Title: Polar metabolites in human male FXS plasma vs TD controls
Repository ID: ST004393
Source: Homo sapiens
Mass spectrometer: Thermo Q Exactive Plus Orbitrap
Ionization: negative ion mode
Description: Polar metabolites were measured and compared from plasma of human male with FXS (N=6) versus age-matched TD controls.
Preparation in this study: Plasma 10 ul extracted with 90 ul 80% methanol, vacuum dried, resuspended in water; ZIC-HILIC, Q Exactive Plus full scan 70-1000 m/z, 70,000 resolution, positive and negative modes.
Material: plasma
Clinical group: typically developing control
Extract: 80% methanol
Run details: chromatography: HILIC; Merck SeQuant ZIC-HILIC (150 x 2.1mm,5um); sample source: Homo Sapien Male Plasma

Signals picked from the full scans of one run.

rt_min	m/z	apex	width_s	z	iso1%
8.07	135.049	4.8e5	222	-	-
8.07	72.992	4.8e5	27	-	-
8.07	360.011	3.3e5	15	-	-
8.07	265.148	2.8e5	38	-	-
8.07	139.006	2.2e5	34	-	-
8.07	438.985	1.7e5	14	1	26
8.07	180.033	1.5e5	26	-	-
8.07	322.114	1.5e5	7	-	-
8.07	180.087	1.3e5	10	-	-
8.07	363.004	1.2e5	10	-	-
8.07	123.901	1.0e5	30	-	-
8.07	263.125	9.7e4	9	-	-
8.07	281.027	7.9e4	9	-	-
8.07	231.088	7.4e4	27	-	-
8.07	444.087	1.0e5	13	-	-
8.09	120.056	8.6e5	7	-	-
8.09	159.067	7.2e5	7	-	-
8.09	105.045	7.0e5	7	-	-
8.09	130.086	6.4e5	229	-	-
8.09	186.078	6.4e5	7	-	-
8.09	175.061	6.1e5	33	-	-
8.09	93.008	5.9e5	9	-	-
8.09	111.019	4.7e5	28	-	-
8.09	198.078	4.6e5	7	-	-
8.09	162.066	4.4e5	7	-	-
8.09	160.051	4.4e5	6	-	-
8.09	146.035	4.1e5	6	-	-
8.09	187.062	3.9e5	7	-	-
8.09	202.072	3.9e5	10	-	-
8.09	213.089	3.4e5	7	-	-
8.09	158.046	3.4e5	6	-	-
8.09	177.077	3.3e5	7	-	-
8.09	216.088	3.3e5	9	-	-
8.09	343.046	3.3e5	12	1	12
8.09	116.024	3.1e5	6	-	-
8.09	124.001	3.1e5	14	-	-
8.09	147.067	3.1e5	7	-	-
8.09	184.062	3.0e5	7	-	-
8.09	146.071	2.8e5	10	-	-
8.09	196.062	2.7e5	6	-	-
